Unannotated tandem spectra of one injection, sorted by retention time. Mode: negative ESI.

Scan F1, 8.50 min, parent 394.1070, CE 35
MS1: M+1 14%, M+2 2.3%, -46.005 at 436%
129.8293 11
206.9532 12
220.1656 13
315.1053 10
322.1034 18
347.8844 100
375.9928 8

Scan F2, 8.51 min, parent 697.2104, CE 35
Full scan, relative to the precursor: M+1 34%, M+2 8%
207.1152 43
304.2486 30
347.9033 100
593.0201 6
618.9595 13
650.6699 6
653.1205 6
662.8712 7

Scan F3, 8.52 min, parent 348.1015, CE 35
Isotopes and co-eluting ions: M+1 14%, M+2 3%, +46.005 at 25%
207.0801 100
304.0450 78

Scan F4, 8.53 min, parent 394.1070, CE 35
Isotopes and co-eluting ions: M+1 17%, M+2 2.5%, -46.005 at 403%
314.4058 6
342.5800 9
347.9974 100
348.8942 11
350.3233 9
365.5715 17

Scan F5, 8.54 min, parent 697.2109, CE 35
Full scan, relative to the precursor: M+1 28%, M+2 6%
207.0395 39
303.9763 31
347.8895 100
515.2817 8
592.5453 4
593.1475 8
618.7977 7
638.6830 12
652.9911 19
675.1078 6

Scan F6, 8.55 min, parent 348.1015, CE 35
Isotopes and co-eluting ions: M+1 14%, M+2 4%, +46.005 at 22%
207.0351 100
304.1193 85

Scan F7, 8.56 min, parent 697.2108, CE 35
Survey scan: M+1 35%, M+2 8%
207.1628 38
285.9387 4
304.0731 42
347.7699 100
581.9310 5
593.0301 15
619.0943 10
638.5314 5
651.8708 5
678.8160 6

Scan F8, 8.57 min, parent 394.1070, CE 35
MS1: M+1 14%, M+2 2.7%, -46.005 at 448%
291.9805 24
293.0060 42
322.0438 9
335.7724 41
347.8634 100
349.0064 34

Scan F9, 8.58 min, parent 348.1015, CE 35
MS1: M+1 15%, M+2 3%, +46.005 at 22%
207.0903 100
304.0648 85

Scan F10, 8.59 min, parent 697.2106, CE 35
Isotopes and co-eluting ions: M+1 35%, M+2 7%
207.1001 26
304.1172 34
330.2741 5
347.8031 100
538.2405 4
582.2096 6
593.0177 6
618.8951 6
652.9464 14
678.2465 7

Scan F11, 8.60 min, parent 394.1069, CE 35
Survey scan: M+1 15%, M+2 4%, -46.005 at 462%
207.0718 18
232.1492 6
313.6691 6
335.9037 9
347.8658 100
376.2542 10

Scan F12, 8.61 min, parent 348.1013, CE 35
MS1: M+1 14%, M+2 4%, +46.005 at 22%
207.0401 100
304.1164 83

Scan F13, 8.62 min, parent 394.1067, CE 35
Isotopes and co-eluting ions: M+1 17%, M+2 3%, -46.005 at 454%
321.4199 100
347.6618 100
348.3264 99

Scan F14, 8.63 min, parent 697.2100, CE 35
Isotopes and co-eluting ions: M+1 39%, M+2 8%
207.1649 42
286.0762 4
304.0770 45
347.7973 100
475.0142 5
538.0294 9
582.5444 3
593.1497 8
618.9775 12
652.7690 3

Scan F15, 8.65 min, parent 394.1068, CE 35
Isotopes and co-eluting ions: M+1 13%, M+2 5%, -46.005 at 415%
142.3889 36
335.7511 15
347.3643 62
348.0296 100

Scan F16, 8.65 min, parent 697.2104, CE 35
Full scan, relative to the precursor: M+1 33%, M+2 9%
207.0845 31
304.1330 20
347.7893 100
593.1201 8
619.0411 8
653.2189 7
678.5922 4

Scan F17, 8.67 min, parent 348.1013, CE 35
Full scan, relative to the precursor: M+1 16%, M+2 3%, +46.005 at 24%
207.0771 100
304.0384 80

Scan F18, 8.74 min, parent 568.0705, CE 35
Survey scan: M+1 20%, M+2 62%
207.1327 30
304.1846 38
347.9041 100

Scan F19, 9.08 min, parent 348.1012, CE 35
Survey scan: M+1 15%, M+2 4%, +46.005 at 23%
207.0523 100
304.0469 80

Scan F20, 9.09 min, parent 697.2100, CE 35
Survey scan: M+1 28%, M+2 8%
207.0017 18
304.0799 23
330.1078 5
347.7441 100
487.0337 5
540.6408 4
592.8893 15
605.8047 7
652.8362 8
659.3321 4

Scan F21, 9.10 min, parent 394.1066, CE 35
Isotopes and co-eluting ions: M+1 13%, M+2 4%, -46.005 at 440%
207.2469 66
292.2169 39
348.0674 100
375.0911 39

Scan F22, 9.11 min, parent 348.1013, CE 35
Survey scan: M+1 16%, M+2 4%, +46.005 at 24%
207.0673 100
304.1164 84

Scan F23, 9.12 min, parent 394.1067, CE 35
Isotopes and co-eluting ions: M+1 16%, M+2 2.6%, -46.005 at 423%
233.0580 8
293.0707 20
319.9786 18
331.7556 15
347.7663 100
350.7854 20
375.7005 28

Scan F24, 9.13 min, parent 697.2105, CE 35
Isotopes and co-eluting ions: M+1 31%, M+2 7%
207.0565 53
304.0319 31
347.8209 100
538.0580 19
540.6823 5
592.9464 10
618.9539 10
638.9901 13
650.1190 5
652.5424 6

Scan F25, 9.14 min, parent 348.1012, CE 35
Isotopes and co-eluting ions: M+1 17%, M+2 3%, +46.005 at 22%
207.0694 100
304.0891 82

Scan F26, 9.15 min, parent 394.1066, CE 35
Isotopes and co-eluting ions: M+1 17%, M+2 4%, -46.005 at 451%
291.7171 21
299.1503 48
322.9157 52
348.0831 100
349.8426 87
370.8383 17
375.6850 21

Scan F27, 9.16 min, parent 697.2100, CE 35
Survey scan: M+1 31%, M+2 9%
207.1166 50
304.0396 29
347.3625 13
347.9665 100
452.6520 3
494.1177 7
537.9213 4
540.9123 4
592.9583 34
653.0784 8

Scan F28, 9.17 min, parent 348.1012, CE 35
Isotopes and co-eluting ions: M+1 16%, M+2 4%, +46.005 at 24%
207.1459 100
304.0265 86

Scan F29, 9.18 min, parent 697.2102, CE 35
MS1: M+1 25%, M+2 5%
207.1246 41
285.9986 5
304.0746 38
311.2760 4
347.8523 100
545.0872 7
593.2031 13
619.1089 9
638.6208 8
652.7656 12

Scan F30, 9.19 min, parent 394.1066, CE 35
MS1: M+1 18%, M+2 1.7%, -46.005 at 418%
206.9318 31
238.1764 100
316.3832 41
348.3524 33
359.3836 28
376.9317 54

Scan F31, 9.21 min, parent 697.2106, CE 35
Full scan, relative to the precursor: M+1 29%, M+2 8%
207.1847 28
286.9174 4
304.0635 22
347.8966 100
538.1814 5
574.2651 6
593.1650 4
619.0165 3
653.1077 7

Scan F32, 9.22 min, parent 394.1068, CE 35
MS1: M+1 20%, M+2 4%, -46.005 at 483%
206.9686 17
303.7463 17
347.2891 23
348.0799 100

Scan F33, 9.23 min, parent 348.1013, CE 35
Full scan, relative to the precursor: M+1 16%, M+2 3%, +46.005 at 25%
207.0947 100
304.0501 78

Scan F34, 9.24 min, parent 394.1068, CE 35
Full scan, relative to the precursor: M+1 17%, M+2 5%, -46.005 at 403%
218.1409 14
336.9797 11
347.7630 100
378.1489 18

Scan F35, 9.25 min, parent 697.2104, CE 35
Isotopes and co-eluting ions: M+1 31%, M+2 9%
207.0760 40
304.0695 40
347.3354 25
347.9660 100
537.9379 6
593.0219 17
618.9424 8
652.6876 7
663.0342 6
679.1469 6

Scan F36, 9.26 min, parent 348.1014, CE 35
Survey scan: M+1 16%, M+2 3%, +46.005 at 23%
207.0406 100
304.0346 86

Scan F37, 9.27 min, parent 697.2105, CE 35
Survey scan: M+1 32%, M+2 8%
207.1923 47
304.2911 20
347.8991 100
460.1085 6
515.2687 6
538.0186 9
593.1373 10
619.0850 6
651.6369 8
652.9466 7

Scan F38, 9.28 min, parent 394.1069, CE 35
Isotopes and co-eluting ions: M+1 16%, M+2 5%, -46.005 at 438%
173.8264 8
207.1593 17
300.1012 3
347.9158 100

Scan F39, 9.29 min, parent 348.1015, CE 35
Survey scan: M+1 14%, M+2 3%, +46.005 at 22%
207.0577 100
304.0704 85

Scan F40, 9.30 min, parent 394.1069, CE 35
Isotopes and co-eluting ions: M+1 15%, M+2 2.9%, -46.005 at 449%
207.0190 30
347.9241 100

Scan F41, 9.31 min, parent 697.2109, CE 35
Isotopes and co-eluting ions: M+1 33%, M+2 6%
207.0878 56
233.1285 3
304.1549 24
347.3594 22
347.9842 100
574.9203 3
593.0601 22
618.8970 8
638.5292 4
663.0853 5

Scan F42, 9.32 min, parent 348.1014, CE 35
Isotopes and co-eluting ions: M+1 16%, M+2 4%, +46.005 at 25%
207.1444 100
304.0356 82

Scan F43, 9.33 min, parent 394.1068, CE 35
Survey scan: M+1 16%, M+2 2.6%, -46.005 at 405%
243.9920 10
347.8616 100

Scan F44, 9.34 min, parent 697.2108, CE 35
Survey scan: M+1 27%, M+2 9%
207.1489 37
304.2014 28
347.8741 100
474.8146 4
538.2362 7
582.3096 4
592.9820 13
653.1385 17

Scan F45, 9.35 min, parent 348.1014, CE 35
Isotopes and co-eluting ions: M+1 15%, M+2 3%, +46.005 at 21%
207.0610 100
304.0629 81

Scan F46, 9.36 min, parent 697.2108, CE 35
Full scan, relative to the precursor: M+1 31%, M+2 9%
207.1805 31
304.2708 24
347.8900 100
541.3726 8
575.1093 8
582.1265 7
593.1237 7
619.0219 7
638.7130 11
653.1371 9

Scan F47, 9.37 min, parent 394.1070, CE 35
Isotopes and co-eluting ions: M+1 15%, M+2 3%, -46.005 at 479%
247.7846 8
348.0063 100
350.5841 15

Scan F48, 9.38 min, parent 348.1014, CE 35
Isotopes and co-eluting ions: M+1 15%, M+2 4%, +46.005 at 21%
207.1592 100
304.0954 82

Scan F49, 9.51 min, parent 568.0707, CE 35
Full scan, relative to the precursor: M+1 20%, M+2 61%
207.1429 43
218.9038 4
304.1874 26
347.2892 16
347.9995 100

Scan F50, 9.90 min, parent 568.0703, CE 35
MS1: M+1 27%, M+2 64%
207.0715 38
218.9367 4
304.1646 32
347.8557 100

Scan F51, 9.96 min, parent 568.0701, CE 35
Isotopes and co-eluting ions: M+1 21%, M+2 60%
207.0967 54
218.9361 4
304.2070 18
347.4175 29
348.0860 100

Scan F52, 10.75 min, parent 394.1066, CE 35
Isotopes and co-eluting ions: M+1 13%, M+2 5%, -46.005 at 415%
207.0214 37
347.7914 100
370.9388 35
376.6940 24

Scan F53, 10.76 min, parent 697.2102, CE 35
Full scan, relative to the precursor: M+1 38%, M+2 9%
207.0933 34
304.2019 30
347.8282 100
541.0770 7
592.5649 6
593.2010 8
618.1646 4
619.0652 6
652.9138 10
678.8087 4

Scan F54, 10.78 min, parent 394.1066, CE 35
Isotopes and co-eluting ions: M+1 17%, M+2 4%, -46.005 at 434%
348.0174 100
350.0044 6
376.8480 8

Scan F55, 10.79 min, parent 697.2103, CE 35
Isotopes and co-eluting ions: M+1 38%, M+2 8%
207.0918 26
304.1094 38
347.8411 100
540.8019 11
582.3052 9
592.9709 8
608.2606 4
619.0895 13
674.3414 4

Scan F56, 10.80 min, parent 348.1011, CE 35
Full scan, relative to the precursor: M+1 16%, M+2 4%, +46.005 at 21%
207.1355 100
304.0484 78

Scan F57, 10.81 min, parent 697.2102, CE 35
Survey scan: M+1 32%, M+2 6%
207.0811 31
286.1566 14
304.1227 72
348.1268 100
494.1063 12
538.0048 12
582.1464 10
593.0355 17
619.1436 30
653.1857 20

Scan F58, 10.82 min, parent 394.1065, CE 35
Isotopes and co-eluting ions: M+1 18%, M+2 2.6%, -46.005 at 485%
221.0670 13
291.1782 24
337.3395 8
347.0431 10
348.0225 100
350.2413 7

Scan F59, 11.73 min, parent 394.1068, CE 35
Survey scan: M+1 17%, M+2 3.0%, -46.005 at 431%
347.8355 100

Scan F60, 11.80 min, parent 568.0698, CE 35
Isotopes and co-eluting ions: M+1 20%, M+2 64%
207.0802 31
219.0633 8
304.1884 22
347.2444 15
347.8898 100

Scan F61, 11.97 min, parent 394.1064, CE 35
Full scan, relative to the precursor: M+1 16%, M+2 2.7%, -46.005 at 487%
138.1335 8
249.1406 9
260.2239 9
347.0522 8
347.9153 100
349.0306 7
349.9612 18

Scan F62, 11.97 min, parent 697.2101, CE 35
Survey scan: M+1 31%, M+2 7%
207.0360 71
304.1293 31
347.2941 11
347.9132 100
537.6500 5
592.9868 13
609.2294 7
619.3287 5
651.0153 4

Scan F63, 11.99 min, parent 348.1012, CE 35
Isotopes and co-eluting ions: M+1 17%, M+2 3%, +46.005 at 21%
207.0642 100
304.0558 82

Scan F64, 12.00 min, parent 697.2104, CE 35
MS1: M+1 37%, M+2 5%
207.1090 56
304.1928 32
341.0488 3
347.8645 100
537.4315 7
579.0518 3
592.8544 10
593.4821 6
618.9062 16
653.4277 5

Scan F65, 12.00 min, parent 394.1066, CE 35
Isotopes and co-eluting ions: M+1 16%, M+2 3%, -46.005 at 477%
322.7833 7
342.8942 5
348.0385 100
375.8087 5

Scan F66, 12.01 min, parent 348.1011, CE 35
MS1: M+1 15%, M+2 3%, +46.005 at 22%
207.0469 100
304.0739 76

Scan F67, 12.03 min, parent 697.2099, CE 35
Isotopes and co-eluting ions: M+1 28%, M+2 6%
207.0956 71
304.2061 36
347.7903 100
537.9725 8
575.3794 4
592.9273 35
619.1065 7
638.3237 5
652.2119 4
652.9772 7

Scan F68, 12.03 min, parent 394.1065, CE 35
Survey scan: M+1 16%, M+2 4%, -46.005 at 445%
265.0234 27
278.0728 52
348.3224 100
375.4203 67
376.0259 38

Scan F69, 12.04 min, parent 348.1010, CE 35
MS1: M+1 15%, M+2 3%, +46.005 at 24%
207.0497 100
304.0834 82

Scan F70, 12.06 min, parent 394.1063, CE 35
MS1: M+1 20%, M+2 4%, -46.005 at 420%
336.3059 13
346.9573 32
348.1884 100
350.9592 9

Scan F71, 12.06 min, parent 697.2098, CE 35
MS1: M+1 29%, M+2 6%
207.1177 73
284.8365 11
304.0946 57
347.3168 29
347.9979 100
593.0099 12
609.3277 7
621.8432 7
638.9255 10
649.1954 7

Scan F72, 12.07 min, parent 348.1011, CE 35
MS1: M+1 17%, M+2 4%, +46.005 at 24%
207.1202 100
304.0600 78

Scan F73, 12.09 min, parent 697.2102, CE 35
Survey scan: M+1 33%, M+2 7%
207.0258 24
288.6963 4
304.0963 30
347.9730 100
494.0994 9
538.1949 3
593.2155 7
618.8683 11

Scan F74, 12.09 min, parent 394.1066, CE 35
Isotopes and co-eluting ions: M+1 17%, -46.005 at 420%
219.0934 8
259.7121 9
348.0094 100
375.8554 10

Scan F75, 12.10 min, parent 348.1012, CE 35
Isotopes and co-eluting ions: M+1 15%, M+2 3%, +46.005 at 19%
207.0838 100
304.0634 83

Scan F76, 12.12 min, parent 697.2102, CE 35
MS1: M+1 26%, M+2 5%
207.0669 61
304.2019 38
347.8730 100
494.2770 4
548.1638 4
593.0428 18
608.6187 5
618.9245 17
639.1588 6
652.9843 10

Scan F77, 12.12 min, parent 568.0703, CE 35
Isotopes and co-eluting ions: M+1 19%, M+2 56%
207.0709 47
218.9409 6
304.1443 25
347.8241 100
521.5836 6

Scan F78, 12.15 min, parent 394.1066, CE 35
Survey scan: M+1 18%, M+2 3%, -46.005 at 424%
347.3856 100
348.1052 70
356.7489 16
377.3181 16

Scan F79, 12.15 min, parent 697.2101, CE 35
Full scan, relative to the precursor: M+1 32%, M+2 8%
207.1177 48
287.0845 6
304.1324 37
347.9126 100
515.1027 6
582.3693 4
593.1794 4
619.1021 20
638.7875 7
653.0650 11

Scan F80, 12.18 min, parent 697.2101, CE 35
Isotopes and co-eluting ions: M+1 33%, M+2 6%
207.0663 25
304.1061 29
347.7308 100
592.9593 17
618.7979 5
653.1650 8

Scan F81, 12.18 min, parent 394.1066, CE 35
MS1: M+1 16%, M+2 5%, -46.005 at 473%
258.1429 53
331.1544 39
336.9220 41
347.7719 100

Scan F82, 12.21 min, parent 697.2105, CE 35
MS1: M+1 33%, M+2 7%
207.0959 39
304.1773 37
322.1772 3
346.9688 6
347.9549 100
593.0334 21
614.9280 5
619.1003 15
623.1096 4
653.2307 10

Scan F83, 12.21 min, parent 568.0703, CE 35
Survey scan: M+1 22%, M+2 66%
207.1451 42
218.9304 10
304.0231 33
347.3667 13
347.9802 100
509.8177 4

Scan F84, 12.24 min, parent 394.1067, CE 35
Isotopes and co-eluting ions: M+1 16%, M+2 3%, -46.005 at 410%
221.2836 11
292.0551 33
317.6088 13
348.0849 100

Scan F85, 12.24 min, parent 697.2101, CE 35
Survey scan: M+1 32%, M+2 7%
207.1459 45
287.1940 7
304.0732 58
347.8911 100
592.4676 8
593.1066 20
618.9391 13
650.7203 7
652.8587 6
688.3078 18

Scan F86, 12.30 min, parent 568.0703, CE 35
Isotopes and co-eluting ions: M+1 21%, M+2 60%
207.0432 49
218.9523 8
304.1187 35
347.3304 30
347.9975 100

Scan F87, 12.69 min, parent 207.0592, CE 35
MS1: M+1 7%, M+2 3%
73.9828 34
163.0912 19
173.0709 100
189.1190 8

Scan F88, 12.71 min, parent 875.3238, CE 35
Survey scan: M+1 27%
488.2453 12
668.0921 44
685.2634 3
710.0311 100
727.7381 75
728.5705 7
760.8983 3
828.7598 30
829.4774 4

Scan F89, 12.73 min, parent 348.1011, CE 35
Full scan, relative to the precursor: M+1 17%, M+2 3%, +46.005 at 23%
207.0431 100
304.0533 81

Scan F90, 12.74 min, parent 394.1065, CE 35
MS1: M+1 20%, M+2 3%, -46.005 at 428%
188.7152 11
347.9837 100

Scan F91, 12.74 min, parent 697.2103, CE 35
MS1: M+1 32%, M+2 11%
207.0711 47
304.1499 27
347.7925 100
348.7533 8
515.2723 4
538.1489 4
541.2693 7
581.9795 7
593.2711 7
638.7662 7

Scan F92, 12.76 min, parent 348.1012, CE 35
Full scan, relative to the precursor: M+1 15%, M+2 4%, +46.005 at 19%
207.0709 100
304.0883 78

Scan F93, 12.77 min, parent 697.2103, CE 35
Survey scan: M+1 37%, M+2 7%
207.0086 44
304.1397 34
329.9617 4
347.9150 100
592.8143 5
614.9140 4
618.9581 8
638.7044 10
640.0168 4
652.6949 5

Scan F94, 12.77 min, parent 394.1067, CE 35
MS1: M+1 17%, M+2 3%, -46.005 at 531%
127.9434 30
244.0006 57
305.4181 98
347.8541 100

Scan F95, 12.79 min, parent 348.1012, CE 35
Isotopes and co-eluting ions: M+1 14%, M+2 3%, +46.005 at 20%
207.0355 100
304.1172 86

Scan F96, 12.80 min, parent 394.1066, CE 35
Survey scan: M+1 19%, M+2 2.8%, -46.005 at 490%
335.9007 22
348.0789 100
376.8295 9

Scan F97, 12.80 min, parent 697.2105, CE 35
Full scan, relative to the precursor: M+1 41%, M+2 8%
207.0461 35
304.1108 34
347.8272 100
349.0999 8
493.9647 6
537.8876 5
541.2953 7
592.8441 18
619.2376 20
650.7663 4

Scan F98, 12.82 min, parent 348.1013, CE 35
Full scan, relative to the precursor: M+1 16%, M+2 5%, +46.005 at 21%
207.0595 100
304.0871 82

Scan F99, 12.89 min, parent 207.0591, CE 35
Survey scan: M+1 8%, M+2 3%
74.0103 35
134.1403 4
163.0929 34
164.0703 5
173.1609 100
189.0674 7

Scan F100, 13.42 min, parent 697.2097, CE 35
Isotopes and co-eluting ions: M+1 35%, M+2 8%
207.2442 36
304.0203 20
347.9689 100
464.1045 4
538.0838 4
593.2231 7
638.3643 3

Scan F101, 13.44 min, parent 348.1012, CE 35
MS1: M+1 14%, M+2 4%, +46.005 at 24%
207.0624 100
304.0455 87

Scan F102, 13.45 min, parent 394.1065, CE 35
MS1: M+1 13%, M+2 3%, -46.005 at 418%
207.2559 8
307.9019 9
346.8724 8
347.9823 100
350.0851 29
375.1420 6
376.7966 9

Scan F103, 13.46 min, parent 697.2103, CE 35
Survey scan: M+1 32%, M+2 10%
207.1315 38
270.2517 7
303.9884 21
346.9297 10
347.9385 100
348.9359 6
537.9507 8
543.4725 5
593.0496 12
652.9709 10

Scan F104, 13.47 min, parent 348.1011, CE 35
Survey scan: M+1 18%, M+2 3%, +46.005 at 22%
207.0683 100
304.0613 84

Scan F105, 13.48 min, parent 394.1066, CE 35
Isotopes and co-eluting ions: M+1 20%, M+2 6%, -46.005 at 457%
305.8571 14
337.0578 7
348.0208 100
350.0911 8
351.4309 10
376.7889 14

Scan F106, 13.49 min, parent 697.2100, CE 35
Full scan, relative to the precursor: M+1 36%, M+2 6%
207.1116 38
304.1936 25
313.0349 9
347.9462 100
478.2037 6
503.9784 5
593.0386 8
601.3525 4
651.9976 5
653.1271 4

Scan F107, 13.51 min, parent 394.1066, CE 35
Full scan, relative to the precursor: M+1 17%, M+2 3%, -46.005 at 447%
222.0829 10
222.9781 8
313.2347 7
331.6967 8
348.0042 100
371.9937 8

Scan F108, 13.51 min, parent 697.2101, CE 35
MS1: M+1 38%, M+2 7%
207.1171 55
244.2946 4
303.9821 58
347.9720 100
515.2987 10
593.1223 35
618.8494 6
640.1431 4
655.9683 6
663.4280 4

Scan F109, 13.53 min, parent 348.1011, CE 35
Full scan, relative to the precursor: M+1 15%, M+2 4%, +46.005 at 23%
207.1371 100
304.0919 88

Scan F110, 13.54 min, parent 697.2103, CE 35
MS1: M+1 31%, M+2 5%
207.1503 78
303.9776 33
348.0602 100
460.4337 6
538.1033 8
541.0031 8
582.2749 15
593.0856 37
619.1647 14
653.0201 7

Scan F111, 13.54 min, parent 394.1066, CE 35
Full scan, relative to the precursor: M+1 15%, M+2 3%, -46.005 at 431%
309.0256 11
347.9821 100
376.0100 21
385.3044 18

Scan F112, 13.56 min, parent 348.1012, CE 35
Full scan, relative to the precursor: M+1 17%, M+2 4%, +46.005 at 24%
207.0705 100
304.0678 83

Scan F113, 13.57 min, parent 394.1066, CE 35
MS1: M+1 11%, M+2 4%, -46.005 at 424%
192.9319 18
320.2739 21
321.0511 19
325.9678 19
337.4016 31
347.7165 43
348.3361 100
376.9491 89

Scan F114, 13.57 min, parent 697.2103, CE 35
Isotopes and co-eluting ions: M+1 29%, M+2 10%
207.1369 56
304.0681 38
347.8730 100
459.9510 5
481.1960 5
574.7059 6
592.9328 29
619.0579 12
639.1571 4
650.5128 6

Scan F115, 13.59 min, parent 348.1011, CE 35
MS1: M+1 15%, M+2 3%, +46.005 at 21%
207.0558 100
304.1222 90

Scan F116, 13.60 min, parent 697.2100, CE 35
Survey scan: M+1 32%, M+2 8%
207.0900 46
304.1301 39
347.8105 100
592.8214 12
619.4713 5
628.6595 5
652.5822 4
653.1896 6

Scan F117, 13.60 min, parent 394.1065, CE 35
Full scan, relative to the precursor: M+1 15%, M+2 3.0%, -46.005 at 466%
347.9247 100
350.0674 41
370.9310 30
375.7945 27

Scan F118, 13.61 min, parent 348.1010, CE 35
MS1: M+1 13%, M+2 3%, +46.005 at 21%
207.1194 100
304.0541 78

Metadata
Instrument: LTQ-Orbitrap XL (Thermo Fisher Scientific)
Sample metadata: blank or medium control
Study: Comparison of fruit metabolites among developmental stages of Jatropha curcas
